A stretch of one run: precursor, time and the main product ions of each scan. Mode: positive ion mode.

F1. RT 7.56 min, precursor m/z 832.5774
++++ above 60% of base peak: m/z 184.0735,575.5039
+++ 25-60%: m/z 576.5071
++ 5-25%: m/z 832.5809,185.0766
+ below 5%: m/z 239.2387,577.5093,313.2736,651.5405,263.2376

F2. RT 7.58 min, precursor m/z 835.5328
++++ above 60% of base peak: m/z 575.5042,184.0733
+++ 25-60%: m/z 576.5086
++ 5-25%: m/z 577.5096,832.5855,651.5330
+ below 5%: m/z 833.5871,263.2389,185.0773,239.2359

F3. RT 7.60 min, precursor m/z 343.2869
++++ above 60% of base peak: m/z 184.0728
+++ 25-60%: m/z 264.2694,250.2537
++ 5-25%: m/z 125.0009,265.2704,86.0971,185.0749
+ below 5%: m/z 256.2625,98.9847

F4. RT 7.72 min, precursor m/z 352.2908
++++ above 60% of base peak: m/z 184.0733,264.2682
++ 5-25%: m/z 124.9997,265.2721,86.0984,185.0752

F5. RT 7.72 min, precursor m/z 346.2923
++++ above 60% of base peak: m/z 184.0730
++ 5-25%: m/z 264.2681,125.0016,250.2526,265.2733,185.0766,86.0985
+ below 5%: m/z 256.2607,251.2582

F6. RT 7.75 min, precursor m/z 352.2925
++++ above 60% of base peak: m/z 184.0732,264.2693
++ 5-25%: m/z 125.0000,265.2709,86.0976,185.0764
+ below 5%: m/z 256.2640

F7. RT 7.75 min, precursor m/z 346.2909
++++ above 60% of base peak: m/z 184.0730
++ 5-25%: m/z 264.2697,125.0006,250.2529,185.0760,265.2705,86.0980
+ below 5%: m/z 143.0104

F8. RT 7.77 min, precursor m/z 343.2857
++++ above 60% of base peak: m/z 184.0730
+++ 25-60%: m/z 264.2682,125.0003
++ 5-25%: m/z 265.2721,86.0987,250.2516,185.0769

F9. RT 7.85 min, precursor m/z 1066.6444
++++ above 60% of base peak: m/z 601.5192
+++ 25-60%: m/z 602.5240
++ 5-25%: m/z 820.5491,220.0366,466.1318,603.5273,821.5515,1066.6439,152.0714,448.1197

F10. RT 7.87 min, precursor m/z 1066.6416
++++ above 60% of base peak: m/z 601.5198
+++ 25-60%: m/z 602.5220
++ 5-25%: m/z 820.5483,220.0360,821.5548,466.1293,603.5294,1066.6461,152.0715,184.0727

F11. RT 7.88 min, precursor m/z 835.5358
++++ above 60% of base peak: m/z 575.5031
+++ 25-60%: m/z 184.0732,576.5076
++ 5-25%: m/z 651.5346,577.5130
+ below 5%: m/z 239.2363,832.5860,313.2729,652.5384,833.5884

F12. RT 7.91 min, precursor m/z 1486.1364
++++ above 60% of base peak: m/z 184.0732
++ 5-25%: m/z 703.5750,782.5688,1486.1396,783.5728,704.5771,185.0764

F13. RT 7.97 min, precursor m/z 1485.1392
++++ above 60% of base peak: m/z 184.0734
++ 5-25%: m/z 782.5698,703.5751,1485.1349,783.5723,704.5782,185.0769

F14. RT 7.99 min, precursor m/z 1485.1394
++++ above 60% of base peak: m/z 184.0733
++ 5-25%: m/z 703.5751,782.5697,1485.1388,783.5727,704.5782,185.0766

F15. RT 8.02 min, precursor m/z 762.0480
++++ above 60% of base peak: m/z 184.0732
+++ 25-60%: m/z 625.5200,575.5012
++ 5-25%: m/z 185.0773,576.5089,186.0784,758.5646,626.5253,502.3322,339.2892

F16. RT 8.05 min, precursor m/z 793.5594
++++ above 60% of base peak: m/z 184.0733
++ 5-25%: m/z 782.5719,146.9813,745.4806,621.4810,185.0769,599.4979
+ below 5%: m/z 622.4856,746.4789,651.5330

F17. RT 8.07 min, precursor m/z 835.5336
++++ above 60% of base peak: m/z 575.5048
+++ 25-60%: m/z 184.0729,576.5081
++ 5-25%: m/z 651.5380,577.5140,652.5362
+ below 5%: m/z 263.2377,239.2373,313.2762,649.5227

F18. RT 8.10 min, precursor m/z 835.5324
++++ above 60% of base peak: m/z 575.5037
+++ 25-60%: m/z 576.5079,184.0734
++ 5-25%: m/z 651.5334,652.5348,577.5126
+ below 5%: m/z 239.2363,263.2379

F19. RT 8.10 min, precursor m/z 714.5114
++++ above 60% of base peak: m/z 184.0734
++ 5-25%: m/z 282.2795,306.2799,573.4885,666.4831,185.0752,307.2813,283.2810
+ below 5%: m/z 574.4955,542.4948

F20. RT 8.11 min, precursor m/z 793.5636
++++ above 60% of base peak: m/z 184.0737
++ 5-25%: m/z 782.5695,146.9819,745.4800,621.4852,599.5016,185.0731
+ below 5%: m/z 783.5700,193.0372,746.4820

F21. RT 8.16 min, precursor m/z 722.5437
++++ above 60% of base peak: m/z 542.4909,666.4842,184.0729
++ 5-25%: m/z 543.4952,667.4882,146.9816,520.5069,185.0737,335.2599
+ below 5%: m/z 337.2664

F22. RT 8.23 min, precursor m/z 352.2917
++++ above 60% of base peak: m/z 184.0739,264.2687
++ 5-25%: m/z 124.9998,265.2714,185.0765
+ below 5%: m/z 86.0978,256.2645,236.2398

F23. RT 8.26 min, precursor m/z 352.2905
++++ above 60% of base peak: m/z 184.0735,264.2684
++ 5-25%: m/z 125.0002,265.2725,185.0761
+ below 5%: m/z 86.0967

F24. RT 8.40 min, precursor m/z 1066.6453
++++ above 60% of base peak: m/z 601.5185
+++ 25-60%: m/z 602.5223
++ 5-25%: m/z 820.5493,220.0372,603.5262,466.1310,1066.6442,821.5527,152.0701,184.0752

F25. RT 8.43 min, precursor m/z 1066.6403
++++ above 60% of base peak: m/z 601.5182
+++ 25-60%: m/z 602.5241
++ 5-25%: m/z 820.5479,220.0358,1066.6478,821.5526,466.1305,184.0742,603.5250
+ below 5%: m/z 152.0706

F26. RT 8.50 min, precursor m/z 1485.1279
++++ above 60% of base peak: m/z 184.0734
++ 5-25%: m/z 703.5753,782.5704,1485.1365,783.5737,704.5785,185.0768

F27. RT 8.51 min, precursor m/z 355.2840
++++ above 60% of base peak: m/z 184.0735
+++ 25-60%: m/z 264.2679,265.2711
++ 5-25%: m/z 125.0009,185.0761,86.0983,266.2724
+ below 5%: m/z 82.0668,186.0803,256.2625

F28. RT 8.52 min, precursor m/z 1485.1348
++++ above 60% of base peak: m/z 184.0735
++ 5-25%: m/z 703.5746,782.5703,1485.1364,783.5721,704.5784,185.0766

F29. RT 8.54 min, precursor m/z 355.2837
++++ above 60% of base peak: m/z 184.0732
+++ 25-60%: m/z 264.2684,265.2711
++ 5-25%: m/z 124.9998,185.0754,86.0966,266.2758,82.0662
+ below 5%: m/z 186.0782

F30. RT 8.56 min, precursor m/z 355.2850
++++ above 60% of base peak: m/z 184.0730
+++ 25-60%: m/z 264.2677,265.2723
++ 5-25%: m/z 124.9999,185.0773,86.0971,186.0794
+ below 5%: m/z 266.2759,236.2384

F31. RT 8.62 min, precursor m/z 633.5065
++++ above 60% of base peak: m/z 633.5082
++ 5-25%: m/z 355.2836,467.4039,383.3199,465.3913,127.1112,377.2712,461.3527,155.1397,412.3558

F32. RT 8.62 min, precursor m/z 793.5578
++++ above 60% of base peak: m/z 184.0732
+++ 25-60%: m/z 651.5335
++ 5-25%: m/z 652.5400,621.4846,782.5699,146.9813,745.4745,185.0780,783.5727,746.4832

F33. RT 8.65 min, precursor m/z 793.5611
++++ above 60% of base peak: m/z 184.0736
+++ 25-60%: m/z 651.5352
++ 5-25%: m/z 652.5405,146.9812,745.4777,621.4846,185.0770,782.5739
+ below 5%: m/z 622.4897,783.5768

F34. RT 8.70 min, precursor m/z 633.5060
++++ above 60% of base peak: m/z 633.5087
++ 5-25%: m/z 355.2845,467.4061,383.3162,439.3822,184.0732,356.2861,127.1155,411.3444

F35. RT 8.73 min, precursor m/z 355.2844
++++ above 60% of base peak: m/z 184.0735
+++ 25-60%: m/z 264.2683,265.2717
++ 5-25%: m/z 124.9999,185.0776,86.0975,236.2398
+ below 5%: m/z 266.2746,186.0772

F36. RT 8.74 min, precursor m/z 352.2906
++++ above 60% of base peak: m/z 184.0732,264.2686
++ 5-25%: m/z 125.0005,265.2708,185.0778,86.0973
+ below 5%: m/z 236.2373

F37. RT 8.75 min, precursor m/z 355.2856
++++ above 60% of base peak: m/z 184.0735
+++ 25-60%: m/z 264.2690,265.2705
++ 5-25%: m/z 125.0003,185.0758,86.0987,186.0760
+ below 5%: m/z 98.9878,236.2342

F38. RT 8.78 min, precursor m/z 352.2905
++++ above 60% of base peak: m/z 184.0735,264.2690
++ 5-25%: m/z 124.9999,265.2728,185.0769,86.0973
+ below 5%: m/z 236.2383

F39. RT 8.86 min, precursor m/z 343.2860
++++ above 60% of base peak: m/z 184.0731,264.2686
++ 5-25%: m/z 124.9991,265.2707,86.0951,185.0775
+ below 5%: m/z 236.2346

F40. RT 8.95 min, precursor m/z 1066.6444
++++ above 60% of base peak: m/z 601.5190
+++ 25-60%: m/z 602.5220
++ 5-25%: m/z 820.5478,220.0373,466.1312,603.5259,1066.6472,821.5522,250.0467,152.0718

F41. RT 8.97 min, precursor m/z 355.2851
++++ above 60% of base peak: m/z 184.0732
+++ 25-60%: m/z 264.2680,265.2704
++ 5-25%: m/z 185.0771,124.9998,86.0979
+ below 5%: m/z 82.0663,266.2763,95.0839

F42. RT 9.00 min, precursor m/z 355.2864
++++ above 60% of base peak: m/z 184.0735
+++ 25-60%: m/z 264.2716,265.2689,124.9995
++ 5-25%: m/z 185.0767,81.0712
+ below 5%: m/z 86.0972,266.2762,109.1010,186.0795

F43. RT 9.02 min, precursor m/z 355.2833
++++ above 60% of base peak: m/z 184.0733
+++ 25-60%: m/z 264.2682,265.2710
++ 5-25%: m/z 124.9985,185.0760,355.2813
+ below 5%: m/z 86.0981,266.2775

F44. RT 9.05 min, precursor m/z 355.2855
++++ above 60% of base peak: m/z 184.0740
+++ 25-60%: m/z 264.2686,265.2728,124.9997
++ 5-25%: m/z 185.0766,95.0869,86.0972
+ below 5%: m/z 186.0754,355.2844

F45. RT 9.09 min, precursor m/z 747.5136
++++ above 60% of base peak: m/z 184.0732
+++ 25-60%: m/z 575.5048
++ 5-25%: m/z 576.5071,185.0758,744.5510
+ below 5%: m/z 745.5869,577.5100,263.2380

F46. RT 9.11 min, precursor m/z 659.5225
++++ above 60% of base peak: m/z 659.5225,184.0745
++ 5-25%: m/z 355.2840,523.4715,264.2677,377.2733,493.4206,356.2872,467.4128,383.3137

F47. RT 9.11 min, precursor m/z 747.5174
++++ above 60% of base peak: m/z 184.0733
+++ 25-60%: m/z 575.5035
++ 5-25%: m/z 576.5073,744.5557,185.0764
+ below 5%: m/z 745.5907,577.5140,745.5650,337.2721,385.2730

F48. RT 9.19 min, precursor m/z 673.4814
++++ above 60% of base peak: m/z 184.0731
++ 5-25%: m/z 575.5034,576.5077
+ below 5%: m/z 185.0772,313.2745,577.5099

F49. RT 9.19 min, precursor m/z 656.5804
++++ above 60% of base peak: m/z 355.2846,493.4260,465.3952
+++ 25-60%: m/z 184.0732
++ 5-25%: m/z 127.1120,155.1444,466.3938,494.4352,356.2882,383.3154

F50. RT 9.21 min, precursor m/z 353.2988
++++ above 60% of base peak: m/z 184.0733
+++ 25-60%: m/z 264.2688
++ 5-25%: m/z 125.0002,265.2678,86.0963

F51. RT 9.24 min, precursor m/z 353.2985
++++ above 60% of base peak: m/z 184.0730
++ 5-25%: m/z 264.2681,125.0012,185.0762
+ below 5%: m/z 265.2731,86.0968

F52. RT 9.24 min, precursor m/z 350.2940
++++ above 60% of base peak: m/z 184.0734
+++ 25-60%: m/z 264.2672
++ 5-25%: m/z 125.0006,278.2830,86.0970,265.2720,185.0788
+ below 5%: m/z 82.0660

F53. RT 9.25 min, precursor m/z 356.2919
++++ above 60% of base peak: m/z 184.0736
++ 5-25%: m/z 278.2833,125.0000,185.0760,86.0980
+ below 5%: m/z 279.2954

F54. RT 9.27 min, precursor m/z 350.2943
++++ above 60% of base peak: m/z 184.0739
+++ 25-60%: m/z 264.2710
++ 5-25%: m/z 124.9999,278.2860,86.0980
+ below 5%: m/z 185.0776,236.2397,265.2750,256.2612

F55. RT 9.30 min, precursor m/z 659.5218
++++ above 60% of base peak: m/z 659.5239
+++ 25-60%: m/z 184.0731
++ 5-25%: m/z 355.2852,493.4240,523.4597,465.3920,494.4296,377.2657,467.4099,487.3791

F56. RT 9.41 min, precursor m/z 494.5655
++++ above 60% of base peak: m/z 494.5658
++ 5-25%: m/z 492.5539
+ below 5%: m/z 270.3209

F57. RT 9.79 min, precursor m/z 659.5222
++++ above 60% of base peak: m/z 659.5222
++ 5-25%: m/z 184.0745,355.2838,356.2874,487.3775,437.3623
+ below 5%: m/z 95.0855,521.4528,493.4271,465.3992

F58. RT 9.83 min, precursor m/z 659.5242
++++ above 60% of base peak: m/z 659.5220
++ 5-25%: m/z 184.0738,355.2855,543.4346,377.2614
+ below 5%: m/z 465.3991,521.4526,487.3788,493.4211,515.4040

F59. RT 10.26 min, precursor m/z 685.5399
++++ above 60% of base peak: m/z 685.5367,184.0732
++ 5-25%: m/z 383.3157,491.4082,549.4860
+ below 5%: m/z 513.3895,547.4663,155.1431,664.6241,492.4084

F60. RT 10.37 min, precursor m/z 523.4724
++++ above 60% of base peak: m/z 523.4711
++ 5-25%: m/z 123.1172,85.1029,211.2040,95.0882,111.1176,184.0747,520.5784,109.1027,97.1038

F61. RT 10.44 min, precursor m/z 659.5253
++++ above 60% of base peak: m/z 659.5211
++ 5-25%: m/z 355.2827,313.2740,549.4895,211.2060,409.3333,184.0717,383.3113,377.2683
+ below 5%: m/z 431.3099

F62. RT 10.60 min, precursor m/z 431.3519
++++ above 60% of base peak: m/z 167.0700
+++ 25-60%: m/z 151.0771,165.0527,207.1002,165.0908
++ 5-25%: m/z 431.3552,137.0592,193.0847,168.0720,189.0919

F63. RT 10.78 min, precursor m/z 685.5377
++++ above 60% of base peak: m/z 685.5389
+++ 25-60%: m/z 339.2888
++ 5-25%: m/z 340.2918,184.0751,265.2499,383.3127,350.2452
+ below 5%: m/z 405.2967,381.3004,683.4314

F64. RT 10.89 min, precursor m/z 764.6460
++++ above 60% of base peak: m/z 627.5369
+++ 25-60%: m/z 628.5381,341.3030,184.0721
++ 5-25%: m/z 467.4125,244.1538,508.4071,186.0769,226.1428,339.2870

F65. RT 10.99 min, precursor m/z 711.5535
++++ above 60% of base peak: m/z 711.5531
++ 5-25%: m/z 337.2756,184.0745,409.3272,407.3151,549.4923,467.4131,550.4892,575.5038,431.3123

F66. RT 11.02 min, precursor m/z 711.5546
++++ above 60% of base peak: m/z 711.5547
+++ 25-60%: m/z 337.2757
++ 5-25%: m/z 184.0735,409.3326,433.3286,573.5204,293.2834,573.4869,338.2781,411.3449

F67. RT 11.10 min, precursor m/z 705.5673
++++ above 60% of base peak: m/z 705.5637,184.0737
+++ 25-60%: m/z 561.5261
++ 5-25%: m/z 409.3266,407.3168,573.4852,551.5002,411.3489,449.3236,562.5256

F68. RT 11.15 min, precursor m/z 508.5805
++++ above 60% of base peak: m/z 508.5829
+++ 25-60%: m/z 254.2466,506.5623,282.2775
++ 5-25%: m/z 283.2795
+ below 5%: m/z 506.4701,281.2961

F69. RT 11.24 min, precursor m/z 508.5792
++++ above 60% of base peak: m/z 508.5833
++ 5-25%: m/z 506.5604

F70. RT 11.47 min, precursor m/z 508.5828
++++ above 60% of base peak: m/z 508.5832
++ 5-25%: m/z 506.5661

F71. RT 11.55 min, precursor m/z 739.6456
++++ above 60% of base peak: m/z 603.5353
++ 5-25%: m/z 604.5403,549.4901,439.3807,465.3950,467.4071,577.5182,308.2947,265.2517,120.9660

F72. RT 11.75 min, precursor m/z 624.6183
++++ above 60% of base peak: m/z 264.2686,236.2375
+++ 25-60%: m/z 622.0270
++ 5-25%: m/z 282.2794,265.2718,250.2519,604.6028,252.2690,237.2401,254.2477

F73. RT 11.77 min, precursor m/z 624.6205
++++ above 60% of base peak: m/z 264.2684,236.2374
+++ 25-60%: m/z 622.0273
++ 5-25%: m/z 265.2717,282.2797,250.2521,254.2475,604.6019,252.2686,237.2412

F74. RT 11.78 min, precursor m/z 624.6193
++++ above 60% of base peak: m/z 264.2683,236.2368
+++ 25-60%: m/z 622.0279
++ 5-25%: m/z 265.2714,282.2796,250.2525,254.2472,237.2397,604.6018,252.2674

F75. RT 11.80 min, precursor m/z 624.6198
++++ above 60% of base peak: m/z 264.2688,236.2370
+++ 25-60%: m/z 622.0285
++ 5-25%: m/z 265.2716,254.2478,282.2782,250.2527,604.6021,237.2413,224.2374

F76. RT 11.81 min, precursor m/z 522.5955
++++ above 60% of base peak: m/z 522.5971
+++ 25-60%: m/z 520.5850
++ 5-25%: m/z 520.5516
+ below 5%: m/z 270.3165,519.5662,520.5012

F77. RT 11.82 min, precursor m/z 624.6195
++++ above 60% of base peak: m/z 236.2374,264.2685,622.0277
++ 5-25%: m/z 265.2719,254.2486,250.2531,237.2412,282.2799,604.6022,224.2371

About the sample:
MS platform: maXis
Run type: blank
Method: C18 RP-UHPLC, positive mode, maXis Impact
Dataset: GFOP - Food - Plate8 normalLQ
